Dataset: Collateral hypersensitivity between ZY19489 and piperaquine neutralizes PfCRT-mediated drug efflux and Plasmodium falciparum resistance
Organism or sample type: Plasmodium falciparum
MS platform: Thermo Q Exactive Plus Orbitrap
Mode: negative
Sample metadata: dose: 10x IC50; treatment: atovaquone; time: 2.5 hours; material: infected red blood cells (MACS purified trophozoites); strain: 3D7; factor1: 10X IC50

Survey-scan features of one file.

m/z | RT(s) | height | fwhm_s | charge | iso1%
937.245 | 1110 | 7.0e4 | 8 | 1 | 54
267.173 | 1110 | 6.8e4 | 12 | - | -
273.136 | 1110 | 6.0e4 | 6 | - | -
536.373 | 1111 | 2.0e5 | 6 | 1 | 30
301.214 | 1111 | 1.6e5 | 21 | 1 | 16
293.188 | 1111 | 1.3e5 | 5 | - | -
251.177 | 1111 | 1.3e5 | 6 | - | -
344.168 | 1111 | 9.8e4 | 7 | - | -
386.180 | 1111 | 9.6e4 | 7 | - | -
343.172 | 1111 | 8.8e4 | 7 | - | -
388.197 | 1111 | 5.5e4 | 6 | - | -
282.949 | 1112 | 2.0e5 | 5 | - | -
385.183 | 1112 | 1.1e5 | 7 | - | -
350.181 | 1112 | 7.0e4 | 4 | - | -
345.196 | 1112 | 2.0e5 | 5 | 1 | 19
262.182 | 1112 | 1.2e5 | 6 | - | -
298.168 | 1113 | 2.5e5 | 5 | 1 | 16
421.309 | 1113 | 7.5e4 | 5 | - | -
509.325 | 1113 | 1.8e5 | 5 | 1 | 25
352.178 | 1113 | 1.2e5 | 7 | 1 | 20
296.224 | 1113 | 6.8e4 | 6 | - | -
439.356 | 1113 | 6.5e4 | 10 | - | -
438.288 | 1114 | 1.1e5 | 5 | - | -
475.281 | 1115 | 4.0e5 | 5 | 1 | 23
296.152 | 1115 | 8.5e4 | 12 | - | -
267.209 | 1115 | 7.9e4 | 7 | - | -
417.224 | 1115 | 6.1e4 | 6 | - | -
333.155 | 1115 | 2.7e5 | 6 | 1 | 13
454.284 | 1115 | 2.1e5 | 4 | 1 | 25
332.159 | 1115 | 1.4e5 | 5 | - | -
406.244 | 1115 | 9.6e4 | 7 | - | -
298.194 | 1115 | 7.8e4 | 4 | - | -
475.356 | 1115 | 5.8e4 | 5 | - | -
455.315 | 1116 | 5.2e5 | 6 | 1 | 26
335.170 | 1116 | 5.1e5 | 5 | - | -
266.141 | 1116 | 3.6e5 | 5 | 1 | 15
334.175 | 1116 | 2.9e5 | 6 | 1 | 11
270.208 | 1116 | 2.7e5 | 10 | 1 | 19
523.341 | 1116 | 2.3e5 | 11 | 1 | 27
470.325 | 1116 | 2.1e5 | 5 | 1 | 24
491.351 | 1116 | 2.1e5 | 5 | 1 | 31
326.216 | 1116 | 2.1e5 | 6 | 1 | 23
334.186 | 1116 | 2.0e5 | 11 | - | -
456.299 | 1116 | 1.5e5 | 5 | 1 | 27
595.399 | 1116 | 1.1e5 | 5 | 1 | 32
369.226 | 1116 | 8.7e4 | 7 | - | -
526.341 | 1116 | 7.8e4 | 4 | - | -
610.410 | 1116 | 5.8e4 | 5 | - | -
528.356 | 1116 | 3.3e5 | 4 | 1 | 29
349.197 | 1116 | 1.3e5 | 5 | - | -
542.383 | 1116 | 9.9e4 | 5 | 1 | 37
333.190 | 1116 | 9.9e4 | 10 | - | -
547.339 | 1116 | 7.5e4 | 4 | - | -
597.415 | 1117 | 5.6e5 | 4 | 1 | 35
361.200 | 1117 | 1.6e5 | 7 | 1 | 19
351.267 | 1117 | 1.5e5 | 9 | 1 | 20
368.318 | 1117 | 1.4e5 | 7 | 1 | 22
256.193 | 1117 | 1.1e5 | 14 | - | -
527.372 | 1117 | 8.9e4 | 7 | 1 | 35
541.388 | 1117 | 6.6e4 | 6 | - | -
343.133 | 1118 | 1.7e5 | 6 | 1 | 21
534.309 | 1118 | 1.6e5 | 5 | 1 | 28
606.367 | 1118 | 1.1e5 | 5 | 1 | 37
430.156 | 1118 | 7.5e4 | 6 | - | -
432.221 | 1118 | 7.4e4 | 7 | - | -
429.318 | 1118 | 6.2e4 | 13 | - | -
567.404 | 1118 | 5.8e4 | 5 | - | -
431.224 | 1118 | 5.7e4 | 7 | - | -
313.251 | 1118 | 5.6e4 | 15 | - | -
403.232 | 1118 | 4.3e5 | 7 | 1 | 14
415.356 | 1118 | 8.5e4 | 11 | - | -
425.341 | 1119 | 2.4e5 | 7 | 1 | 26
374.218 | 1119 | 1.7e5 | 7 | - | -
457.403 | 1119 | 8.2e4 | 17 | - | -
373.221 | 1119 | 7.1e4 | 7 | - | -
470.398 | 1119 | 5.8e4 | 12 | - | -
402.236 | 1119 | 5.7e4 | 6 | - | -
428.315 | 1119 | 2.6e5 | 13 | - | -
352.214 | 1120 | 1.3e5 | 17 | 1 | 25
367.298 | 1121 | 5.3e5 | 7 | 1 | 23
294.245 | 1121 | 9.4e4 | 7 | - | -
250.182 | 1121 | 1.3e5 | 12 | 1 | 18
354.194 | 1121 | 7.9e4 | 34 | - | -
364.197 | 1121 | 7.0e4 | 6 | - | -
342.194 | 1122 | 2.0e5 | 9 | 1 | 18
469.367 | 1122 | 1.6e5 | 16 | 1 | 26
332.166 | 1122 | 1.1e5 | 15 | 1 | 22
409.345 | 1122 | 6.9e4 | 9 | - | -
337.288 | 1122 | 1.8e5 | 6 | 1 | 26
285.183 | 1122 | 1.1e5 | 7 | - | -
510.393 | 1123 | 6.7e4 | 13 | - | -
362.182 | 1123 | 5.5e4 | 7 | - | -
348.202 | 1124 | 2.4e5 | 7 | 1 | 11
347.206 | 1124 | 1.0e5 | 7 | - | -
320.183 | 1124 | 5.8e4 | 9 | - | -
509.362 | 1124 | 2.5e5 | 6 | 1 | 27
319.217 | 1124 | 1.3e5 | 8 | - | -
396.220 | 1124 | 8.7e4 | 6 | - | -
395.223 | 1124 | 6.9e4 | 6 | - | -
369.314 | 1124 | 6.4e4 | 9 | - | -
333.202 | 1125 | 6.6e4 | 19 | - | -
267.209 | 1125 | 1.3e5 | 7 | - | -
362.199 | 1125 | 1.2e5 | 7 | - | -
347.212 | 1125 | 9.0e4 | 9 | - | -
267.181 | 1125 | 8.2e4 | 9 | - | -
355.298 | 1125 | 5.9e4 | 31 | - | -
284.152 | 1126 | 2.7e5 | 6 | 1 | 16
252.198 | 1126 | 2.6e5 | 6 | 1 | 16
250.146 | 1126 | 1.2e5 | 19 | - | -
327.267 | 1126 | 9.1e4 | 7 | - | -
792.220 | 1126 | 5.9e4 | 9 | - | -
299.199 | 1127 | 1.6e5 | 10 | 1 | 16
269.141 | 1127 | 1.6e5 | 5 | 1 | 16
330.194 | 1127 | 9.9e4 | 46 | - | -
356.229 | 1127 | 5.9e4 | 11 | - | -
294.209 | 1128 | 1.9e5 | 6 | 1 | 19
264.162 | 1128 | 1.6e5 | 8 | 1 | 18
269.188 | 1128 | 8.5e4 | 11 | - | -
305.188 | 1128 | 6.5e4 | 11 | - | -
291.173 | 1129 | 1.8e5 | 5 | - | -
328.178 | 1129 | 1.2e5 | 36 | - | -
353.050 | 1129 | 1.2e5 | 5 | - | -
353.319 | 1129 | 1.2e5 | 7 | - | -
522.357 | 1129 | 9.5e4 | 10 | 1 | 30
331.225 | 1129 | 7.4e4 | 28 | - | -
411.241 | 1130 | 1.6e5 | 5 | 1 | 23
331.181 | 1130 | 1.3e5 | 6 | - | -
358.206 | 1130 | 1.0e5 | 10 | - | -
354.303 | 1130 | 9.1e4 | 10 | - | -
336.183 | 1130 | 6.9e4 | 13 | - | -
378.192 | 1130 | 6.5e4 | 9 | - | -
392.177 | 1130 | 6.0e4 | 9 | - | -
299.188 | 1130 | 5.5e4 | 13 | - | -
282.149 | 1131 | 3.1e5 | 6 | 1 | 11
434.312 | 1131 | 5.7e4 | 11 | - | -
292.178 | 1131 | 4.2e5 | 6 | 1 | 14
473.325 | 1131 | 2.5e5 | 6 | 1 | 24
536.372 | 1131 | 1.4e5 | 5 | 1 | 36
937.245 | 1131 | 1.1e5 | 7 | 1 | 45
338.272 | 1131 | 1.1e5 | 8 | - | -
360.183 | 1131 | 1.0e5 | 7 | - | -
359.187 | 1131 | 6.2e4 | 6 | - | -
470.325 | 1131 | 5.9e4 | 5 | - | -
294.220 | 1131 | 5.8e4 | 6 | - | -
252.162 | 1132 | 3.0e5 | 16 | 1 | 16
329.192 | 1132 | 1.6e5 | 6 | - | -
539.372 | 1132 | 1.2e5 | 7 | 1 | 34
484.341 | 1132 | 9.4e4 | 6 | 1 | 34
336.150 | 1132 | 8.0e4 | 5 | - | -
373.142 | 1132 | 7.1e4 | 5 | - | -
329.171 | 1132 | 6.2e4 | 5 | - | -
489.297 | 1132 | 5.9e4 | 4 | - | -
467.315 | 1133 | 3.6e5 | 5 | 1 | 28
322.165 | 1133 | 3.1e5 | 5 | 1 | 16
537.357 | 1133 | 2.9e5 | 5 | 1 | 30
543.367 | 1133 | 1.3e5 | 7 | 1 | 31
503.312 | 1133 | 1.2e5 | 4 | - | -
344.194 | 1133 | 1.1e5 | 6 | - | -
438.108 | 1133 | 1.0e5 | 5 | - | -
553.388 | 1133 | 8.5e4 | 5 | - | -
525.393 | 1133 | 6.4e4 | 5 | - | -
464.315 | 1133 | 6.4e4 | 4 | - | -
538.388 | 1133 | 6.2e4 | 6 | - | -
268.229 | 1133 | 5.7e4 | 7 | - | -
580.472 | 1133 | 5.2e5 | 4 | 1 | 35
375.280 | 1133 | 4.9e5 | 7 | 1 | 22
385.309 | 1133 | 4.4e5 | 7 | 1 | 23
300.183 | 1133 | 3.9e5 | 23 | 1 | 18
266.214 | 1133 | 3.8e5 | 7 | 1 | 19
325.215 | 1133 | 2.7e5 | 17 | - | -
395.293 | 1133 | 2.6e5 | 7 | 1 | 25
469.330 | 1133 | 1.5e5 | 7 | 1 | 25
523.377 | 1133 | 1.5e5 | 5 | 1 | 31
357.277 | 1133 | 1.4e5 | 7 | 1 | 21
566.456 | 1133 | 1.3e5 | 7 | 1 | 35
521.362 | 1133 | 1.3e5 | 6 | 1 | 32
311.207 | 1133 | 1.3e5 | 11 | - | -
494.314 | 1133 | 1.2e5 | 4 | - | -
280.157 | 1133 | 1.0e5 | 26 | - | -
374.179 | 1133 | 8.5e4 | 5 | - | -
373.182 | 1133 | 7.5e4 | 4 | - | -
358.174 | 1133 | 7.0e4 | 5 | - | -
427.356 | 1133 | 6.5e4 | 17 | - | -
550.388 | 1133 | 6.4e4 | 5 | - | -
254.214 | 1133 | 6.1e4 | 6 | - | -
341.210 | 1134 | 2.8e5 | 7 | 1 | 16
359.171 | 1134 | 1.4e5 | 5 | - | -
519.346 | 1134 | 1.3e5 | 4 | 1 | 32
430.205 | 1134 | 1.1e5 | 6 | - | -
310.168 | 1134 | 1.0e5 | 50 | - | -
551.372 | 1134 | 7.2e4 | 7 | - | -
341.987 | 1134 | 7.1e4 | 5 | - | -
360.202 | 1134 | 6.9e4 | 8 | - | -
328.251 | 1134 | 6.1e4 | 10 | - | -
416.229 | 1134 | 5.6e4 | 11 | - | -
276.138 | 1134 | 5.5e4 | 7 | - | -
350.235 | 1134 | 2.1e5 | 6 | 1 | 22
360.294 | 1134 | 1.5e5 | 13 | - | -
429.209 | 1134 | 8.3e4 | 7 | - | -
593.383 | 1134 | 6.5e4 | 6 | - | -
636.499 | 1134 | 6.4e4 | 5 | - | -
392.210 | 1134 | 5.7e4 | 6 | - | -
401.216 | 1135 | 3.7e5 | 6 | 1 | 15
314.154 | 1135 | 9.1e4 | 5 | - | -
498.357 | 1135 | 7.7e4 | 5 | - | -
467.111 | 1135 | 7.5e4 | 7 | - | -
346.242 | 1135 | 7.2e4 | 6 | - | -
505.330 | 1135 | 6.5e4 | 7 | - | -
451.320 | 1135 | 5.5e4 | 10 | - | -
481.403 | 1136 | 5.1e5 | 5 | 1 | 31
388.272 | 1136 | 1.8e5 | 5 | 1 | 25
281.188 | 1136 | 1.4e5 | 27 | - | -
354.266 | 1136 | 7.4e4 | 8 | - | -
540.404 | 1136 | 7.0e4 | 9 | - | -
271.156 | 1136 | 6.4e4 | 16 | - | -
382.262 | 1136 | 6.1e4 | 5 | - | -
257.188 | 1136 | 3.6e5 | 7 | 1 | 14
318.906 | 1136 | 2.7e5 | 5 | - | -
316.909 | 1136 | 2.2e5 | 5 | - | -
293.165 | 1136 | 1.6e5 | 6 | - | -
420.277 | 1136 | 1.5e5 | 4 | 1 | 26
390.250 | 1136 | 1.3e5 | 7 | - | -
935.229 | 1136 | 1.2e5 | 7 | 1 | 55
313.186 | 1136 | 7.9e4 | 31 | - | -
451.356 | 1137 | 5.4e5 | 6 | 1 | 27
301.214 | 1137 | 4.8e5 | 6 | 1 | 15
370.225 | 1137 | 4.3e5 | 6 | 1 | 20
453.372 | 1137 | 3.8e5 | 8 | 1 | 25
370.261 | 1137 | 3.6e5 | 5 | 1 | 22
393.350 | 1137 | 1.7e5 | 8 | 1 | 25
477.179 | 1137 | 1.4e5 | 5 | 1 | 27
320.903 | 1137 | 1.4e5 | 5 | - | -
289.167 | 1137 | 1.3e5 | 24 | - | -
483.419 | 1137 | 1.2e5 | 5 | 1 | 35
277.193 | 1137 | 1.1e5 | 13 | - | -
344.209 | 1137 | 1.0e5 | 61 | - | -
277.170 | 1137 | 9.0e4 | 5 | - | -
452.304 | 1137 | 8.9e4 | 4 | - | -
533.434 | 1137 | 8.6e4 | 4 | - | -
372.277 | 1137 | 8.5e4 | 10 | - | -
535.450 | 1137 | 8.3e4 | 5 | - | -
352.251 | 1137 | 7.1e4 | 8 | - | -
406.244 | 1137 | 7.0e4 | 13 | - | -
411.325 | 1137 | 7.0e4 | 8 | - | -
377.296 | 1137 | 6.7e4 | 8 | - | -
422.293 | 1137 | 6.5e4 | 6 | - | -
387.252 | 1137 | 6.3e4 | 40 | - | -
305.175 | 1137 | 6.2e4 | 4 | - | -
346.181 | 1137 | 6.2e4 | 7 | - | -
307.181 | 1137 | 6.0e4 | 6 | - | -
409.225 | 1137 | 5.7e4 | 4 | - | -
383.293 | 1137 | 1.3e5 | 5 | 1 | 23
441.335 | 1138 | 1.2e5 | 7 | 1 | 27
429.299 | 1139 | 1.8e5 | 7 | 1 | 25
341.319 | 1139 | 1.4e5 | 25 | - | -
412.272 | 1139 | 1.2e5 | 10 | - | -
336.216 | 1139 | 5.8e4 | 5 | - | -
424.309 | 1139 | 1.6e5 | 7 | 1 | 26
255.173 | 1139 | 1.4e5 | 8 | - | -
303.194 | 1139 | 1.3e5 | 14 | - | -
353.319 | 1139 | 1.2e5 | 7 | - | -
387.325 | 1139 | 1.1e5 | 8 | - | -
413.340 | 1139 | 7.3e4 | 11 | - | -
386.329 | 1140 | 9.5e4 | 7 | - | -
309.172 | 1140 | 5.9e4 | 5 | - | -
318.185 | 1141 | 3.4e5 | 7 | 1 | 17
388.247 | 1141 | 5.9e4 | 11 | - | -
293.188 | 1142 | 2.0e5 | 7 | 1 | 17
565.425 | 1142 | 6.8e4 | 5 | - | -
307.043 | 1142 | 6.2e4 | 39 | - | -
393.241 | 1142 | 5.6e4 | 35 | - | -
388.234 | 1142 | 3.8e5 | 7 | 1 | 18
387.237 | 1142 | 1.9e5 | 6 | - | -
368.301 | 1142 | 1.6e5 | 16 | - | -
269.141 | 1142 | 1.1e5 | 8 | - | -
484.378 | 1142 | 9.9e4 | 7 | - | -
254.214 | 1142 | 7.1e4 | 6 | - | -
310.277 | 1142 | 6.2e4 | 7 | - | -
321.214 | 1142 | 5.7e4 | 5 | - | -
357.241 | 1143 | 4.8e5 | 12 | 1 | 20
340.287 | 1143 | 9.2e4 | 10 | - | -
315.183 | 1143 | 6.6e4 | 7 | - | -
345.277 | 1143 | 6.4e4 | 24 | - | -
388.198 | 1143 | 5.8e4 | 11 | - | -
384.197 | 1143 | 5.5e4 | 7 | - | -
262.146 | 1143 | 9.4e4 | 6 | - | -
414.299 | 1143 | 6.0e4 | 15 | - | -
327.230 | 1144 | 3.3e5 | 10 | 1 | 18
298.167 | 1144 | 1.4e5 | 14 | - | -
461.184 | 1144 | 1.0e5 | 10 | - | -
309.183 | 1144 | 7.7e4 | 7 | - | -
523.414 | 1144 | 7.3e4 | 8 | - | -
335.171 | 1144 | 6.3e4 | 13 | - | -
366.303 | 1145 | 3.5e5 | 5 | 1 | 21
251.214 | 1145 | 2.7e5 | 5 | 1 | 16
255.209 | 1145 | 2.3e5 | 14 | 1 | 16
376.236 | 1145 | 1.2e5 | 6 | - | -
304.214 | 1145 | 9.7e4 | 7 | - | -
352.191 | 1145 | 7.0e4 | 6 | - | -
297.149 | 1145 | 5.9e4 | 4 | - | -
291.186 | 1145 | 2.1e5 | 14 | 1 | 15
304.170 | 1145 | 1.6e5 | 9 | - | -
267.209 | 1145 | 7.3e4 | 16 | - | -
397.309 | 1146 | 2.4e5 | 8 | 1 | 26
308.261 | 1146 | 1.9e5 | 5 | 1 | 20
357.314 | 1146 | 7.7e4 | 14 | - | -
487.257 | 1146 | 7.5e4 | 5 | - | -
361.228 | 1146 | 7.1e4 | 18 | - | -
280.151 | 1146 | 6.8e4 | 5 | - | -
362.231 | 1146 | 6.7e4 | 6 | - | -
753.259 | 1146 | 5.7e4 | 7 | - | -
495.382 | 1146 | 5.6e4 | 11 | - | -
485.362 | 1146 | 5.7e5 | 4 | 1 | 26
467.162 | 1146 | 4.7e5 | 5 | 1 | 20
338.272 | 1146 | 4.4e5 | 5 | 1 | 21
347.206 | 1146 | 4.3e5 | 7 | 1 | 13
469.330 | 1146 | 2.4e5 | 6 | 1 | 29
324.181 | 1146 | 2.2e5 | 5 | - | -
278.154 | 1146 | 2.0e5 | 5 | - | -
338.166 | 1146 | 1.5e5 | 6 | - | -
415.356 | 1146 | 1.5e5 | 6 | 1 | 27
271.204 | 1146 | 1.2e5 | 19 | - | -
525.393 | 1146 | 1.1e5 | 6 | - | -
511.377 | 1146 | 1.1e5 | 7 | - | -
498.393 | 1146 | 7.9e4 | 5 | - | -
490.266 | 1146 | 6.8e4 | 5 | - | -
346.209 | 1146 | 5.7e4 | 5 | - | -
308.188 | 1147 | 1.8e5 | 24 | 1 | 18
471.262 | 1147 | 1.2e5 | 5 | - | -
542.419 | 1147 | 1.0e5 | 6 | - | -
267.172 | 1147 | 1.0e5 | 9 | - | -
541.388 | 1147 | 7.4e4 | 6 | - | -
524.409 | 1147 | 6.5e4 | 6 | - | -
334.251 | 1148 | 5.3e5 | 6 | 1 | 22
250.218 | 1148 | 1.5e5 | 5 | - | -
537.356 | 1148 | 1.2e5 | 6 | 1 | 31
304.195 | 1148 | 1.0e5 | 6 | - | -
369.249 | 1148 | 5.5e4 | 34 | - | -
368.318 | 1148 | 5.2e5 | 6 | 1 | 24
553.388 | 1148 | 3.8e5 | 4 | 1 | 33
420.224 | 1148 | 6.6e4 | 6 | - | -
416.229 | 1149 | 5.2e5 | 5 | 1 | 17
372.221 | 1149 | 4.5e5 | 5 | 1 | 19
415.232 | 1149 | 2.5e5 | 5 | 1 | 16
346.180 | 1149 | 2.2e5 | 5 | 1 | 18
392.207 | 1149 | 1.6e5 | 5 | - | -
621.415 | 1149 | 1.5e5 | 4 | 1 | 40
935.229 | 1149 | 1.4e5 | 6 | 1 | 56
371.225 | 1149 | 1.0e5 | 5 | - | -
539.372 | 1149 | 7.7e4 | 11 | - | -
406.192 | 1149 | 1.5e5 | 5 | - | -
318.193 | 1149 | 6.5e4 | 5 | - | -
610.446 | 1149 | 6.1e4 | 5 | - | -
566.419 | 1149 | 5.9e4 | 5 | - | -
329.246 | 1150 | 5.5e5 | 7 | 1 | 21
317.201 | 1150 | 1.2e5 | 8 | - | -
305.202 | 1150 | 1.0e5 | 5 | - | -
356.282 | 1150 | 7.5e4 | 7 | - | -
479.387 | 1150 | 6.0e4 | 6 | - | -
433.315 | 1150 | 5.5e4 | 4 | - | -
434.312 | 1150 | 1.1e5 | 5 | - | -
313.167 | 1150 | 1.0e5 | 5 | - | -
389.246 | 1150 | 9.9e4 | 8 | - | -
367.225 | 1150 | 6.8e4 | 46 | - | -
294.172 | 1151 | 4.5e5 | 8 | 1 | 17
365.246 | 1151 | 2.6e5 | 7 | 1 | 24
411.241 | 1151 | 2.1e5 | 5 | 1 | 21
362.256 | 1151 | 1.0e5 | 8 | - | -
324.183 | 1151 | 6.9e4 | 7 | - | -
322.217 | 1151 | 5.8e4 | 4 | - | -
319.217 | 1152 | 4.4e5 | 6 | 1 | 16
373.313 | 1152 | 2.4e5 | 5 | 1 | 18
346.261 | 1152 | 2.4e5 | 6 | 1 | 20
408.280 | 1152 | 1.5e5 | 6 | - | -
526.461 | 1152 | 1.0e5 | 8 | - | -
283.240 | 1152 | 7.6e4 | 15 | - | -
492.408 | 1152 | 6.6e4 | 24 | - | -
417.320 | 1152 | 6.4e4 | 5 | - | -
418.317 | 1152 | 1.5e5 | 5 | - | -
394.295 | 1152 | 1.1e5 | 6 | - | -
673.291 | 1152 | 5.6e4 | 7 | - | -
395.329 | 1153 | 1.8e5 | 6 | - | -
332.245 | 1153 | 2.7e5 | 5 | 1 | 22
281.177 | 1153 | 2.3e5 | 8 | - | -
309.256 | 1153 | 1.8e5 | 6 | - | -
380.209 | 1153 | 1.8e5 | 8 | - | -
341.198 | 1153 | 1.2e5 | 5 | - | -
541.460 | 1153 | 7.7e4 | 5 | - | -
350.175 | 1153 | 7.2e4 | 6 | - | -
295.156 | 1153 | 7.0e4 | 8 | - | -
264.138 | 1154 | 2.5e5 | 5 | - | -
579.513 | 1154 | 1.2e5 | 4 | - | -
455.314 | 1154 | 1.1e5 | 10 | - | -
391.275 | 1154 | 9.5e4 | 8 | - | -
359.206 | 1154 | 7.8e4 | 5 | - | -
353.210 | 1154 | 5.9e4 | 11 | - | -
323.199 | 1154 | 5.9e4 | 23 | - | -
593.492 | 1154 | 5.6e4 | 2 | - | -
360.202 | 1155 | 1.6e5 | 6 | 1 | 35
384.313 | 1155 | 9.6e4 | 8 | - | -
